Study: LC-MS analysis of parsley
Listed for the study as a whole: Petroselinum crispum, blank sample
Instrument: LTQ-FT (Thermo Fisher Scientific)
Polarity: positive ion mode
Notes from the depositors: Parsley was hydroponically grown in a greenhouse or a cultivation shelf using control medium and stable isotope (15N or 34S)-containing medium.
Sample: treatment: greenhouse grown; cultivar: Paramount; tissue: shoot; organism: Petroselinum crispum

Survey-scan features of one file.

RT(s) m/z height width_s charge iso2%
2941 480.4591 3.7e4 19 - -
2941 736.6946 3.7e4 15 - -
2941 136.2365 3.3e4 9 - -
2943 581.5995 5.1e4 13 - -
2943 613.9114 3.6e4 21 - -
2946 291.1341 2.8e4 17 - -
2948 457.2075 1.2e5 17 1 -
2948 673.3244 9.9e4 11 1 -
2948 644.3500 5.6e4 20 1 -
2948 564.3420 3.6e4 15 - -
2948 680.4075 2.9e4 11 1 -
2950 581.5785 5.5e4 32 - -
2950 526.1922 5.4e4 13 - -
2950 680.4261 4.8e4 15 1 -
2950 652.3546 4.5e4 17 1 -
2950 1381.2006 3.8e4 8 - -
2950 480.4370 3.6e4 8 - -
2950 552.5006 3.2e4 8 - -
2952 650.0029 5.5e4 32 - -
2952 613.8870 3.9e4 32 - -
2952 736.6668 3.6e4 18 - -
2954 1361.2369 6.4e4 45 - -
2954 518.2240 5.9e4 13 1 -
2954 581.5876 5.1e4 26 - -
2954 613.8980 3.8e4 19 - -
2958 183.0863 4.8e4 36 - -
2958 719.1236 3.5e4 9 - -
2958 549.1247 3.3e4 19 - -
2959 581.6038 5.4e4 11 - -
2959 798.5080 5.2e4 13 1 -
2959 526.2129 5.0e4 13 - -
2959 136.2366 4.5e4 26 - -
2959 650.0267 4.4e4 10 - -
2959 681.1093 3.0e4 15 1 -
2961 467.0954 6.7e4 9 1 -
2963 526.2004 4.9e4 26 - -
2963 1362.2402 3.6e4 47 - -
2965 1364.3402 1.1e5 39 1 11
2965 523.3485 7.7e4 14 1 -
2965 581.5654 6.7e4 17 - -
2965 526.1764 6.0e4 13 - -
2965 649.9818 5.8e4 14 - -
2965 460.3120 3.8e4 16 - -
2965 480.4231 3.7e4 8 - -
2965 466.2649 3.6e4 13 - -
2965 1104.9472 3.4e4 10 - -
2965 849.9606 3.0e4 20 - -
2965 441.9916 2.7e4 14 - -
2965 700.2096 2.7e4 25 - -
2967 649.9939 5.2e4 12 - -
2967 474.1974 4.7e4 17 - -
2967 679.2557 4.4e4 16 1 -
2967 446.1577 4.3e4 19 1 -
2967 1333.3247 3.8e4 28 - -
2969 393.1184 1.3e5 17 1 -
2969 464.2495 4.8e4 18 1 -
2969 677.1937 4.5e4 14 1 -
2969 488.1767 4.5e4 16 - -
2969 497.1142 3.1e4 12 - -
2971 451.1214 3.1e4 12 - -
2971 682.1285 3.0e4 22 - -
2971 717.2541 3.0e4 14 1 -
2971 857.2734 3.0e4 16 1 -
2973 613.8898 3.7e4 10 - -
2973 736.6554 3.6e4 22 - -
2975 696.3765 3.0e4 16 1 -
2975 480.4300 2.7e4 32 - -
2977 581.5553 5.1e4 8 - -
2977 526.1680 4.8e4 10 - -
2977 649.9688 4.4e4 16 - -
2977 331.1947 3.4e4 8 2 -
2977 480.4149 3.2e4 6 - -
2977 552.4786 2.9e4 8 - -
2977 538.3594 2.6e4 14 - -
2977 510.2549 2.6e4 16 - -
2977 521.3326 2.6e4 18 1 -
2979 661.3839 1.2e5 16 1 -
2979 1331.3182 1.2e5 26 - -
2979 183.0862 4.9e4 24 - -
2979 526.1743 3.1e4 6 - -
2981 651.1367 8.8e4 60 1 -
2981 717.3500 8.4e4 14 1 -
2981 339.7083 3.5e4 14 - -
2981 596.2560 3.3e4 14 - -
2981 594.2402 2.9e4 14 - -
2983 653.1619 1.0e5 62 1 -
2983 608.3680 4.4e4 16 1 -
2983 581.5704 4.1e4 19 - -
2985 526.1827 3.4e4 16 - -
2985 519.1140 3.1e4 24 - -
2987 1417.3189 1.3e5 18 1 35
2989 677.2829 5.7e4 18 1 -
2989 1388.3102 4.4e4 24 1 -
2991 1165.2897 5.1e4 14 1 19
2993 1473.3096 1.1e5 14 1 34
2993 649.9940 3.3e4 10 - -
2995 584.2556 7.2e4 16 1 -
2995 1387.3066 7.0e4 26 - -
2995 607.1665 5.9e4 16 1 -
2997 425.0928 3.6e4 14 - -
2999 530.1873 4.9e4 18 1 -
2999 440.2493 4.3e4 14 - -
2999 995.3049 3.5e4 16 1 -
3001 545.2023 4.7e4 16 1 -
3001 1381.2100 2.7e4 26 - -
3003 654.2974 4.1e4 16 1 -
3005 705.4095 5.4e4 14 1 -
3005 353.2079 3.6e4 14 2 -
3005 526.1982 3.4e4 28 - -
3005 613.8902 3.1e4 56 - -
3005 510.2548 2.8e4 22 1 -
3007 823.2300 1.2e5 16 1 -
3007 361.7212 7.7e4 14 2 -
3007 379.2399 6.2e4 14 - -
3007 761.3759 4.4e4 14 1 -
3011 504.3382 7.3e4 16 1 -
3011 609.3486 3.0e4 18 - -
3011 1301.3077 2.9e4 46 - -
3013 581.5642 3.8e4 14 - -
3013 914.4968 2.8e4 12 1 -
3015 464.2493 8.5e4 16 1 14
3015 449.2384 7.1e4 18 1 -
3015 317.1959 3.3e4 18 - -
3015 521.3324 3.3e4 19 - -
3015 652.3939 3.1e4 14 1 -
3017 486.2548 6.9e4 14 1 -
3017 538.3588 4.3e4 17 1 -
3019 730.3500 1.2e5 19 1 -
3019 462.2336 9.5e4 17 1 -
3019 565.1556 6.7e4 29 1 -
3019 398.2386 5.3e4 19 1 -
3019 535.1086 2.6e4 24 1 -
3021 607.1662 5.8e4 14 1 23
3023 474.1608 3.1e4 15 - -
3025 553.1556 4.2e4 16 1 -
3025 683.3850 3.6e4 12 1 -
3025 581.5514 3.5e4 16 - -
3027 510.2548 2.7e4 16 - -
3031 1169.2627 9.8e4 27 1 24
3031 383.7345 8.4e4 14 2 -
3031 401.2530 7.9e4 12 2 -
3031 425.0926 3.1e4 16 - -
3033 1255.2633 1.1e5 23 - -
3033 581.5602 5.0e4 29 - -
3033 436.2179 4.7e4 20 1 -
3033 649.9802 4.7e4 14 - -
3033 375.2212 3.9e4 14 2 -
3033 613.8750 3.5e4 23 - -
3033 480.4213 3.3e4 23 - -
3033 552.4850 2.9e4 14 - -
3033 483.1863 2.7e4 18 1 -
3035 526.1851 4.4e4 21 - -
3035 271.0601 3.3e4 12 - -
3035 736.6537 2.7e4 23 - -
3037 183.0863 4.1e4 61 - -
3037 690.6015 2.9e4 16 - -
3039 1256.2671 7.5e4 18 1 17
3039 1285.2742 6.0e4 17 1 24
3039 526.1705 3.4e4 19 - -
3039 1037.1677 2.9e4 16 1 22
3039 741.2033 2.8e4 17 1 -
3039 1381.1481 2.6e4 22 - -
3041 649.9705 3.3e4 15 - -
3041 736.6366 3.2e4 29 - -
3043 581.5701 4.4e4 15 - -
3043 649.9878 3.7e4 9 - -
3043 559.1448 3.1e4 24 1 -
3045 459.2225 5.2e4 17 1 -
3045 183.0863 4.1e4 9 - -
3045 581.5874 2.9e4 12 - -
3050 548.3644 7.3e4 16 1 -
3050 534.2182 3.4e4 14 1 -
3050 649.9761 2.7e4 8 - -
3054 572.2552 7.0e4 18 1 -
3054 405.7474 4.6e4 11 2 -
3054 707.2187 3.9e4 14 1 -
3054 397.2341 2.9e4 13 2 -
3055 423.2661 9.6e4 11 1 -
3055 711.1922 9.5e4 13 1 9
3055 828.4982 9.2e4 13 1 10
3055 476.1763 5.5e4 13 1 -
3055 763.2442 3.0e4 13 1 -
3055 425.0926 3.0e4 32 - -
3059 695.2188 3.7e4 14 - -
3061 462.2334 7.2e4 20 1 -
3065 442.2648 6.1e4 18 1 -
3065 183.0860 5.2e4 38 - -
3067 525.1970 7.5e4 12 1 -
3067 1037.2211 5.2e4 16 - -
3069 183.0862 4.1e4 28 - -
3071 1199.2748 5.7e4 42 1 -
3071 1285.3090 2.8e4 13 - -
3074 696.2143 7.4e4 21 1 10
3074 581.5598 3.8e4 16 - -
3074 649.9766 3.1e4 10 - -
3076 483.1348 6.2e4 15 1 -
3076 501.1456 3.5e4 12 - -
3078 445.2794 4.3e4 12 2 -
3078 872.5254 3.0e4 15 1 -
3078 427.7609 2.7e4 15 - -
3078 763.2455 2.7e4 14 - -
3080 693.2774 3.1e4 17 1 -
3082 754.4261 2.9e4 17 1 -
3084 818.2145 9.6e4 16 1 13
3084 592.3907 7.9e4 18 1 -
3086 693.1667 3.3e4 15 1 -
3090 596.2555 5.5e4 19 1 -
3092 183.0863 3.5e4 7 - -
3092 581.5750 3.2e4 52 - -
3093 442.2649 3.2e4 15 - -
3093 526.1884 3.0e4 58 - -
3097 575.1973 3.4e4 16 1 -
3097 467.2925 3.0e4 14 2 -
3099 593.2081 7.5e4 16 1 -
3099 779.2037 6.0e4 18 1 9
3101 696.2139 6.6e4 20 1 -
3101 183.0860 4.0e4 78 - -
3101 611.2184 3.5e4 16 1 -
3101 798.4517 2.7e4 14 1 -
3103 680.1904 3.1e4 20 - -
3103 851.2601 2.6e4 14 1 -
3105 995.3037 2.7e4 16 1 -
3109 443.1547 6.3e4 16 1 -
3109 425.1442 5.9e4 16 1 -
3109 486.2909 4.4e4 16 1 -
3109 586.2792 3.3e4 14 1 -
3111 481.1107 2.8e4 21 1 -
3113 618.2390 3.6e4 20 1 -
3116 636.4167 8.7e4 16 1 -
3116 497.1056 2.9e4 16 1 -
3118 767.2027 3.1e4 14 1 -
3122 625.1765 3.0e4 16 1 -
3124 592.3905 4.8e4 24 1 -
3124 842.4780 2.8e4 14 1 -
3128 631.2026 6.5e4 18 1 -
3130 649.9907 2.7e4 41 - -
3132 512.2702 4.0e4 14 1 -
3134 914.4968 5.3e4 20 1 18
3136 1299.3277 3.5e4 12 1 25
3138 596.2554 4.0e4 17 1 -
3142 680.4431 6.0e4 17 1 -
3142 671.1610 4.0e4 15 1 -
3144 581.5589 2.8e4 17 - -
3146 460.1814 3.3e4 19 - -
3150 183.0864 4.0e4 44 1 -
3152 636.4169 6.9e4 27 1 8
3156 449.2383 2.9e4 17 1 -
3161 416.1914 1.1e5 19 1 -
3161 821.2285 3.3e4 19 1 13
3163 529.2577 1.1e5 13 1 -
3163 1077.2512 3.3e4 19 1 20
3167 724.4688 4.5e4 17 1 -
3169 637.1763 7.5e4 15 - -
3169 446.1656 4.0e4 17 1 -
3169 581.5647 2.6e4 23 - -
3173 793.2185 7.5e4 15 1 11
3175 565.1552 5.0e4 255 - -
3177 680.4425 7.6e4 24 1 -
3180 641.1502 9.1e4 13 1 5
3180 183.0861 4.2e4 28 - -
3182 781.2186 9.3e4 18 1 10
3182 476.1761 5.1e4 20 1 -
3184 1100.1010 3.7e4 28 - -
3186 723.1764 7.4e4 18 1 11
3186 1099.5994 5.9e4 37 1 -
3186 1099.3485 4.7e4 43 2 -
3191 393.2645 2.7e4 13 2 -
3193 849.2445 9.9e4 20 1 10
3197 751.2444 3.1e4 13 1 -
3199 783.2343 6.2e4 15 1 11
3199 724.4687 4.7e4 26 1 -
3204 444.1498 5.6e4 19 1 -
3206 605.1137 3.0e4 24 1 -
3208 451.2899 6.0e4 15 1 -
3208 468.3165 4.5e4 17 1 -
3208 633.2556 2.7e4 30 1 -
3212 183.0863 4.3e4 15 - -
3219 393.2644 2.9e4 22 2 -
3219 768.4948 2.9e4 24 1 -
3228 183.0859 4.0e4 49 - -
3234 442.2645 7.1e4 15 1 -
3238 312.1804 5.3e4 19 1 -
3238 479.1547 4.0e4 17 - -
3240 664.2897 6.0e4 13 1 -
3240 415.2774 3.0e4 23 2 -
3249 865.3483 4.1e4 17 1 11
3251 997.4272 4.6e4 32 1 -
3251 805.2182 4.5e4 19 1 -
3255 619.2760 3.6e4 17 1 -
3257 672.1922 7.4e4 15 1 8
3257 797.1924 4.6e4 15 1 13
3259 437.2906 2.9e4 21 2 -
3262 183.0860 4.6e4 68 1 -
3264 807.2036 5.7e4 17 1 9
3268 595.1446 3.1e4 15 1 -
3270 598.2706 6.0e4 15 1 -
3274 183.0860 4.6e4 82 - -
3274 459.3035 3.5e4 17 2 -
3276 801.2232 6.0e4 29 1 10
3287 550.3222 4.4e4 13 1 -
3289 600.2951 3.6e4 11 1 -
3291 526.2282 8.4e4 17 1 3
3291 509.2017 6.2e4 17 1 -
3293 951.3500 3.8e4 38 1 12
3302 685.1761 1.2e5 15 1 9
3302 537.2905 8.8e4 13 1 -
3302 554.3171 6.6e4 15 1 -
3306 837.2445 4.8e4 17 1 11
3306 473.1440 3.9e4 17 1 -
3314 619.2758 6.7e4 15 1 -
3319 310.2223 3.0e4 21 1 -
3323 563.1392 7.7e4 15 1 -
3327 807.2337 4.4e4 19 - -
3332 1005.2654 3.9e4 17 1 17
3338 951.3500 1.0e5 15 1 13
3340 183.0863 4.3e4 47 - -
3340 655.1436 3.7e4 23 1 -
3344 747.2502 1.1e5 17 1 10
3344 664.2903 6.7e4 13 1 -
3344 581.5342 3.2e4 10 - -
3344 526.1581 3.0e4 26 - -
3344 649.9518 2.7e4 10 - -
3348 1192.3534 1.1e5 17 1 23
3348 471.1498 7.9e4 23 1 -
3348 1011.2779 3.7e4 15 1 20
3350 1175.3252 9.8e4 17 1 24
3353 183.0860 4.7e4 21 - -
3353 581.5580 2.7e4 24 - -
3355 413.1079 8.9e4 26 1 -
3355 559.1314 7.7e4 26 1 6
3355 576.1570 5.4e4 30 1 -
3355 789.1882 4.5e4 19 1 -
3355 354.2488 3.9e4 19 1 -
3357 953.2367 4.3e4 19 1 16
3357 561.1604 3.5e4 28 1 -
3359 597.1011 5.8e4 28 1 7
3359 581.1269 2.9e4 28 - -
3359 578.1869 2.9e4 26 1 -
3361 474.3001 2.7e4 17 2 -
3363 183.0859 4.4e4 51 - -
3363 1048.3088 4.2e4 19 1 24
3370 821.2499 4.0e4 15 1 -
3370 309.0968 3.0e4 13 1 -
3372 787.2078 5.2e4 15 1 -
3372 418.2072 3.8e4 17 1 -
3372 496.3132 2.6e4 17 2 -
3378 1169.4276 1.3e5 15 1 27
3378 831.2342 4.3e4 17 1 15
3386 398.2750 3.6e4 21 - -
3389 639.1696 5.5e4 25 - -
3389 644.1472 4.6e4 19 2 -
3391 526.1667 5.1e4 15 - -
3391 649.9673 4.7e4 17 - -
3391 736.6304 3.5e4 11 - -
3391 480.4136 3.4e4 15 - -
3391 552.4756 2.7e4 11 - -
3391 634.2316 2.7e4 25 1 -
3393 271.0812 5.3e4 14 - -
3393 636.1614 3.2e4 21 2 -
3393 763.2568 2.9e4 28 1 -
3393 480.4192 2.9e4 11 - -
3393 453.1233 2.9e4 12 - -
3395 655.1436 1.1e5 27 1 -
3395 183.0861 5.1e4 63 - -
3395 581.5793 4.1e4 10 - -
3397 1294.4907 1.0e5 12 1 34
3397 581.5590 7.2e4 17 - -
3397 649.9762 6.0e4 17 - -
3397 1233.2930 5.7e4 18 1 30
3397 1250.3177 5.5e4 23 1 30
3397 1069.2651 5.2e4 18 1 24
3397 736.6380 4.7e4 8 - -
3397 676.2915 4.4e4 12 - -
3397 613.8647 4.4e4 17 - -
3397 409.2480 2.8e4 17 - -
3399 649.2138 1.3e5 16 1 -
3399 526.1743 7.0e4 12 - -
3399 923.2843 6.7e4 16 1 25
3399 480.4207 4.9e4 14 - -
3399 690.5997 4.5e4 17 - -
3399 1104.9331 3.9e4 17 - -
3399 552.4823 3.9e4 21 - -
3399 1357.4076 3.7e4 14 1 -
3399 491.1741 3.2e4 6 - -
3399 453.1227 3.0e4 16 - -
3401 271.0814 6.7e4 12 1 -
3401 690.6225 4.3e4 20 - -
3401 599.1769 2.9e4 28 - -
3401 887.2628 2.8e4 20 - -
3403 1106.3543 1.2e5 16 1 20
3403 494.1663 6.7e4 21 - -
3403 649.9994 6.4e4 22 - -
3403 634.1777 3.5e4 22 - -
3403 637.2225 3.4e4 27 - -
3403 442.0035 3.1e4 24 - -
3405 409.2648 2.8e4 20 - -
3407 581.5778 6.9e4 14 - -
3407 526.1912 6.4e4 16 - -
3407 1192.2813 2.7e4 9 1 -
3407 761.2303 2.6e4 24 - -
